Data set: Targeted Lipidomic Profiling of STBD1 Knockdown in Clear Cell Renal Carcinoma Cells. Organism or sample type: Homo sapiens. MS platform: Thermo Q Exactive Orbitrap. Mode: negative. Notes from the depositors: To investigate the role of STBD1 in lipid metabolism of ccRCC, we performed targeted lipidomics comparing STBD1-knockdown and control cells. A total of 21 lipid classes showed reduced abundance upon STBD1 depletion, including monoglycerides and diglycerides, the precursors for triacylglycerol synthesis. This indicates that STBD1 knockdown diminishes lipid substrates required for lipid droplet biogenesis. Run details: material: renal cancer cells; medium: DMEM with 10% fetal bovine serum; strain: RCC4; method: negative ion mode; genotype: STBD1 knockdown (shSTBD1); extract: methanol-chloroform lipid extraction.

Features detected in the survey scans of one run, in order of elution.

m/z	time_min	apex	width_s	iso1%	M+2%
980.5219	10.43	7.3e4	8	73	-
729.5544	10.43	6.0e4	6	-	-
902.5073	10.43	3.9e4	15	87	-
892.5309	10.43	3.7e4	13	-	-
974.4987	10.43	3.1e4	10	-	-
1048.5090	10.43	3.0e4	6	-	-
921.4805	10.43	2.8e4	13	-	-
243.1237	10.43	2.1e4	46	-	-
203.9405	10.43	1.5e4	16	-	-
1249.8154	10.46	1.6e5	6	69	-
930.5069	10.46	8.3e4	8	35	42
934.6553	10.46	8.0e4	15	59	-
834.5210	10.46	6.5e4	10	-	-
744.5166	10.46	4.2e4	6	-	-
924.4905	10.46	3.2e4	6	-	-
970.4874	10.46	2.6e4	6	-	-
341.2699	10.46	1.9e4	16	-	-
378.1539	10.46	1.9e4	45	-	-
255.8220	10.46	1.8e4	11	-	-
791.5647	10.49	2.8e4	15	-	-
231.9174	10.49	1.9e4	88	-	-
241.9462	10.49	1.6e4	77	-	-
838.5180	10.51	1.3e5	13	40	-
906.5059	10.51	5.6e4	13	62	-
452.9233	10.51	4.1e4	10	-	-
871.6219	10.51	3.4e4	28	47	-
976.6256	10.51	2.4e4	16	-	-
896.4762	10.51	1.9e4	10	-	-
803.6296	10.54	1.6e5	11	45	-
1010.5531	10.54	7.5e4	10	50	-
655.4967	10.54	6.9e4	8	47	-
760.5056	10.54	3.4e4	10	77	-
1078.5406	10.54	3.1e4	7	-	-
866.5477	10.54	2.4e4	7	-	-
787.5268	10.54	1.9e4	7	-	-
934.5352	10.54	1.9e4	8	-	-
888.5335	10.57	1.1e5	8	-	-
588.5135	10.57	8.2e4	7	-	-
796.5430	10.57	6.2e4	16	-	-
239.9491	10.57	5.9e4	42	-	-
